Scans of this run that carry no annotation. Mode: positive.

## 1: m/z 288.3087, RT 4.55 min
| m/z | rel. int. |
|---|---|
| 106.0862 | 100 |
| 114.0652 | 22 |
| 117.0705 | 23 |
| 121.1018 | 26 |
| 126.1354 | 20 |
| 141.9576 | 23 |
| 145.0923 | 22 |
| 159.1204 | 21 |
| 179.0032 | 25 |
| 201.0754 | 20 |
| 207.1375 | 20 |
| 218.0988 | 25 |
| 225.0450 | 20 |
| 226.1022 | 23 |

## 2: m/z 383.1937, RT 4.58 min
| m/z | rel. int. |
|---|---|
| 121.1028 | 62 |
| 125.0947 | 41 |
| 151.0782 | 47 |
| 163.0742 | 47 |
| 223.0915 | 84 |
| 242.0681 | 43 |
| 263.1226 | 100 |
| 277.0947 | 52 |
| 323.1470 | 52 |
| 324.0905 | 50 |
| 349.2449 | 55 |
| 351.1686 | 43 |
| 374.2384 | 50 |
| 381.1841 | 83 |

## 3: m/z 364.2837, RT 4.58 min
| m/z | rel. int. |
|---|---|
| 110.0714 | 100 |
| 123.0439 | 44 |
| 133.1026 | 40 |
| 156.0771 | 86 |
| 167.0686 | 44 |
| 175.1141 | 45 |
| 205.1192 | 42 |
| 212.0946 | 47 |
| 243.0957 | 66 |
| 269.1102 | 40 |
| 308.1339 | 45 |
| 330.2729 | 40 |
| 346.2437 | 58 |
| 347.1819 | 48 |

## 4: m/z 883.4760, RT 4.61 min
| m/z | rel. int. |
|---|---|
| 111.0441 | 31 |
| 155.0702 | 100 |
| 173.0803 | 29 |
| 217.1068 | 40 |
| 261.1335 | 13 |
| 323.1685 | 14 |
| 389.1797 | 16 |
| 433.2063 | 45 |
| 434.2101 | 24 |
| 649.3055 | 42 |
| 650.3094 | 19 |
| 777.3573 | 13 |
| 865.4082 | 49 |
| 866.4039 | 21 |

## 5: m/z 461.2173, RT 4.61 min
| m/z | rel. int. |
|---|---|
| 99.0423 | 42 |
| 111.0466 | 36 |
| 113.0622 | 41 |
| 155.0722 | 82 |
| 156.0764 | 38 |
| 173.0752 | 50 |
| 214.0887 | 38 |
| 217.1073 | 100 |
| 251.0837 | 72 |
| 273.0623 | 52 |
| 358.1559 | 41 |
| 361.1180 | 37 |
| 444.1929 | 53 |
| 444.7048 | 37 |

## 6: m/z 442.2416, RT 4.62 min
| m/z | rel. int. |
|---|---|
| 111.0437 | 41 |
| 155.0692 | 47 |
| 173.0806 | 64 |
| 208.1015 | 33 |
| 217.1069 | 100 |
| 218.1115 | 15 |
| 261.1328 | 31 |
| 285.1362 | 16 |
| 303.1465 | 22 |
| 316.1523 | 53 |
| 323.1685 | 17 |
| 389.1762 | 17 |
| 424.2023 | 14 |
| 433.2065 | 31 |

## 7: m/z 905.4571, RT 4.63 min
| m/z | rel. int. |
|---|---|
| 141.0894 | 57 |
| 157.0977 | 51 |
| 285.1657 | 49 |
| 427.2438 | 57 |
| 455.1965 | 60 |
| 474.2002 | 61 |
| 529.3532 | 50 |
| 543.2413 | 47 |
| 690.2997 | 49 |
| 777.3503 | 100 |
| 778.3488 | 53 |
| 817.3466 | 94 |
| 901.4772 | 56 |
| 902.4524 | 71 |

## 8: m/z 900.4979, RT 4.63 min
| m/z | rel. int. |
|---|---|
| 102.0548 | 60 |
| 111.0435 | 72 |
| 123.0791 | 47 |
| 155.0709 | 100 |
| 157.1027 | 52 |
| 173.0798 | 81 |
| 217.1058 | 46 |
| 261.1319 | 51 |
| 389.1774 | 44 |
| 433.2030 | 70 |
| 601.2479 | 36 |
| 649.3090 | 54 |
| 865.4064 | 65 |
| 866.4180 | 39 |

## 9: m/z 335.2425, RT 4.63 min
| m/z | rel. int. |
|---|---|
| 91.0574 | 38 |
| 105.0309 | 56 |
| 141.0871 | 35 |
| 149.0602 | 100 |
| 151.0673 | 60 |
| 189.1592 | 37 |
| 211.0910 | 33 |
| 218.9688 | 35 |
| 279.2811 | 37 |
| 290.0382 | 37 |
| 291.0210 | 41 |
| 304.1435 | 35 |
| 319.1995 | 35 |
| 333.2090 | 41 |

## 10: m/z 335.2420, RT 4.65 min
| m/z | rel. int. |
|---|---|
| 93.0675 | 38 |
| 105.0696 | 37 |
| 149.0599 | 100 |
| 150.0605 | 71 |
| 151.1091 | 53 |
| 189.0716 | 40 |
| 193.1258 | 40 |
| 208.1029 | 40 |
| 229.1620 | 40 |
| 248.1756 | 38 |
| 253.0925 | 51 |
| 310.1684 | 41 |
| 316.1783 | 38 |
| 333.3137 | 56 |

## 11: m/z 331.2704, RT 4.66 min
| m/z | rel. int. |
|---|---|
| 105.0327 | 25 |
| 107.0839 | 13 |
| 125.0947 | 17 |
| 137.0955 | 10 |
| 149.0600 | 100 |
| 155.1078 | 11 |
| 171.1001 | 29 |
| 172.1056 | 14 |
| 177.1617 | 16 |
| 189.1089 | 20 |
| 277.2242 | 12 |
| 278.2142 | 11 |
| 295.1960 | 12 |
| 312.1888 | 12 |

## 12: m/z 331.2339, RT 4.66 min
| m/z | rel. int. |
|---|---|
| 105.0339 | 10 |
| 107.0847 | 8 |
| 125.0974 | 13 |
| 143.1077 | 11 |
| 149.0592 | 100 |
| 150.0619 | 11 |
| 171.1007 | 57 |
| 172.1067 | 7 |
| 177.1603 | 6 |
| 189.1112 | 30 |
| 259.2001 | 5 |
| 279.1928 | 10 |
| 295.2286 | 9 |
| 296.2355 | 6 |

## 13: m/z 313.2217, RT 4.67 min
| m/z | rel. int. |
|---|---|
| 95.0873 | 15 |
| 105.0337 | 19 |
| 125.0977 | 18 |
| 126.0996 | 9 |
| 133.0635 | 9 |
| 149.0593 | 100 |
| 153.0900 | 13 |
| 167.0960 | 9 |
| 171.1002 | 17 |
| 179.1442 | 9 |
| 195.1316 | 9 |
| 275.1683 | 15 |
| 275.1961 | 11 |
| 279.1951 | 33 |

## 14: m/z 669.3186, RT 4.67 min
| m/z | rel. int. |
|---|---|
| 181.1045 | 76 |
| 185.1286 | 70 |
| 189.1318 | 100 |
| 209.1296 | 73 |
| 213.0773 | 70 |
| 269.1068 | 68 |
| 296.0780 | 70 |
| 312.1888 | 73 |
| 353.1963 | 86 |
| 436.2212 | 84 |
| 465.2513 | 68 |
| 571.6161 | 84 |
| 667.2540 | 92 |
| 667.3790 | 89 |

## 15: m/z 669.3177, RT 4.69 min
| m/z | rel. int. |
|---|---|
| 95.0505 | 79 |
| 117.0735 | 57 |
| 131.0847 | 59 |
| 144.0093 | 48 |
| 161.0953 | 48 |
| 169.1007 | 100 |
| 180.0262 | 53 |
| 183.1153 | 57 |
| 309.2179 | 52 |
| 312.0938 | 55 |
| 354.1924 | 67 |
| 433.2321 | 53 |
| 528.7905 | 57 |
| 667.2597 | 60 |

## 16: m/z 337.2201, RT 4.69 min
| m/z | rel. int. |
|---|---|
| 97.9687 | 24 |
| 105.0309 | 23 |
| 105.0655 | 26 |
| 123.1166 | 30 |
| 129.0076 | 28 |
| 165.1278 | 30 |
| 174.0709 | 28 |
| 187.0756 | 26 |
| 201.0474 | 26 |
| 226.1091 | 30 |
| 293.2129 | 27 |
| 325.0933 | 26 |
| 335.1734 | 24 |
| 335.2182 | 100 |

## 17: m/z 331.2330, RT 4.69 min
| m/z | rel. int. |
|---|---|
| 81.0067 | 7 |
| 105.0336 | 13 |
| 105.0818 | 9 |
| 143.1088 | 11 |
| 149.0591 | 100 |
| 150.0662 | 11 |
| 153.0917 | 8 |
| 171.1003 | 18 |
| 173.1252 | 8 |
| 189.1091 | 11 |
| 225.0151 | 8 |
| 279.1954 | 12 |
| 280.2012 | 10 |
| 315.1538 | 8 |

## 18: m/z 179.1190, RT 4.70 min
| m/z | rel. int. |
|---|---|
| 91.0517 | 22 |
| 103.0523 | 26 |
| 105.0331 | 26 |
| 112.9889 | 28 |
| 118.0827 | 24 |
| 119.0847 | 28 |
| 123.0412 | 100 |
| 161.0941 | 43 |
| 162.0937 | 25 |
| 164.9975 | 33 |
| 166.0580 | 37 |
| 168.0509 | 24 |
| 173.0493 | 23 |
| 177.0876 | 24 |

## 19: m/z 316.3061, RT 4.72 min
| m/z | rel. int. |
|---|---|
| 105.0344 | 15 |
| 109.1002 | 9 |
| 123.1210 | 5 |
| 125.0969 | 7 |
| 149.0597 | 100 |
| 150.0630 | 24 |
| 197.1895 | 6 |
| 209.0717 | 5 |
| 250.2540 | 8 |
| 263.2364 | 7 |
| 278.2421 | 7 |
| 280.2630 | 60 |
| 281.2655 | 14 |
| 298.2762 | 9 |

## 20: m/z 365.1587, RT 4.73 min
| m/z | rel. int. |
|---|---|
| 119.0855 | 56 |
| 144.9893 | 52 |
| 160.9893 | 50 |
| 164.0743 | 48 |
| 169.0861 | 48 |
| 208.1058 | 65 |
| 217.0312 | 54 |
| 243.1044 | 100 |
| 278.1547 | 50 |
| 283.1545 | 58 |
| 331.2201 | 52 |
| 347.2521 | 75 |
| 348.1747 | 52 |
| 363.2036 | 81 |

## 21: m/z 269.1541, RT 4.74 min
| m/z | rel. int. |
|---|---|
| 99.0482 | 26 |
| 107.0498 | 26 |
| 108.9051 | 27 |
| 121.1024 | 29 |
| 122.0863 | 33 |
| 145.0205 | 27 |
| 149.0565 | 27 |
| 163.0738 | 27 |
| 205.1989 | 27 |
| 207.1403 | 31 |
| 215.1809 | 27 |
| 229.2223 | 41 |
| 250.1341 | 33 |
| 267.1565 | 100 |

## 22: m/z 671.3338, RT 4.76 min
| m/z | rel. int. |
|---|---|
| 117.0683 | 9 |
| 155.0771 | 16 |
| 156.0751 | 9 |
| 163.0732 | 17 |
| 167.1089 | 9 |
| 219.1277 | 13 |
| 340.1618 | 11 |
| 544.2606 | 11 |
| 567.3411 | 10 |
| 609.2552 | 12 |
| 650.3033 | 13 |
| 651.3113 | 16 |
| 667.3255 | 13 |
| 669.2726 | 100 |

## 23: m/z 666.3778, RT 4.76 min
| m/z | rel. int. |
|---|---|
| 111.0452 | 17 |
| 115.0505 | 6 |
| 119.0863 | 5 |
| 155.0705 | 37 |
| 156.0732 | 5 |
| 173.0821 | 13 |
| 217.1080 | 14 |
| 218.1067 | 5 |
| 475.2595 | 5 |
| 527.2477 | 10 |
| 649.3044 | 100 |
| 650.3131 | 41 |
| 651.3083 | 11 |
| 664.3173 | 8 |

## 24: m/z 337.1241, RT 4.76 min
| m/z | rel. int. |
|---|---|
| 105.0318 | 52 |
| 114.0716 | 54 |
| 129.0710 | 54 |
| 147.1136 | 52 |
| 193.1038 | 54 |
| 193.1646 | 54 |
| 209.1548 | 54 |
| 275.1552 | 54 |
| 277.2039 | 60 |
| 293.2096 | 60 |
| 294.1125 | 58 |
| 299.2033 | 56 |
| 335.1772 | 98 |
| 335.2166 | 100 |

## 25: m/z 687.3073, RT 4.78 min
| m/z | rel. int. |
|---|---|
| 119.0820 | 100 |
| 121.0646 | 85 |
| 128.0654 | 79 |
| 133.0865 | 73 |
| 173.1357 | 76 |
| 346.1342 | 76 |
| 349.1986 | 82 |
| 389.2135 | 97 |
| 399.2489 | 76 |
| 481.0423 | 100 |
| 488.1682 | 76 |
| 496.3338 | 82 |
| 526.2560 | 82 |
| 588.7086 | 79 |

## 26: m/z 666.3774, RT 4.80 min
| m/z | rel. int. |
|---|---|
| 111.0442 | 21 |
| 113.0598 | 6 |
| 127.0743 | 9 |
| 155.0709 | 46 |
| 156.0730 | 6 |
| 173.0798 | 16 |
| 217.1087 | 6 |
| 261.1291 | 4 |
| 468.2282 | 5 |
| 475.2526 | 5 |
| 605.3054 | 4 |
| 649.3084 | 100 |
| 650.3094 | 53 |
| 651.3107 | 12 |

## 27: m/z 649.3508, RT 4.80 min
| m/z | rel. int. |
|---|---|
| 111.0433 | 33 |
| 127.0767 | 22 |
| 149.0614 | 12 |
| 155.0695 | 100 |
| 156.0746 | 28 |
| 173.0834 | 27 |
| 217.1058 | 19 |
| 282.1720 | 12 |
| 335.2183 | 38 |
| 337.1038 | 56 |
| 338.1068 | 12 |
| 467.2270 | 15 |
| 577.5313 | 13 |
| 605.2725 | 16 |

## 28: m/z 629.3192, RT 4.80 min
| m/z | rel. int. |
|---|---|
| 109.0660 | 60 |
| 143.0828 | 65 |
| 220.1356 | 73 |
| 259.1641 | 67 |
| 267.1665 | 60 |
| 277.2173 | 65 |
| 278.0754 | 70 |
| 300.1931 | 60 |
| 311.1570 | 65 |
| 340.1785 | 60 |
| 354.1072 | 65 |
| 365.1319 | 100 |
| 460.2191 | 65 |
| 521.3099 | 65 |

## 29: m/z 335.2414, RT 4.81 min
| m/z | rel. int. |
|---|---|
| 98.0593 | 23 |
| 106.0346 | 26 |
| 149.0592 | 86 |
| 150.0632 | 89 |
| 151.0733 | 30 |
| 182.1642 | 25 |
| 239.9659 | 36 |
| 263.1677 | 25 |
| 277.1411 | 23 |
| 278.0057 | 23 |
| 280.2679 | 25 |
| 315.2069 | 23 |
| 319.1924 | 32 |
| 333.2006 | 100 |

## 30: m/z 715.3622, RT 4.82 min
| m/z | rel. int. |
|---|---|
| 108.0995 | 70 |
| 149.1002 | 77 |
| 177.1142 | 60 |
| 213.1239 | 70 |
| 249.1571 | 63 |
| 288.2845 | 91 |
| 327.1258 | 70 |
| 339.2329 | 60 |
| 491.8082 | 63 |
| 492.1566 | 72 |
| 644.3855 | 60 |
| 711.3693 | 100 |
| 712.2679 | 84 |
| 712.3605 | 65 |

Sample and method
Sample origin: Homo sapiens
Instrument: maXis
Study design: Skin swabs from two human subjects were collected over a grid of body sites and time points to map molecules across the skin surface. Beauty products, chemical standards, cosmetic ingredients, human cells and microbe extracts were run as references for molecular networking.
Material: skin swab
Data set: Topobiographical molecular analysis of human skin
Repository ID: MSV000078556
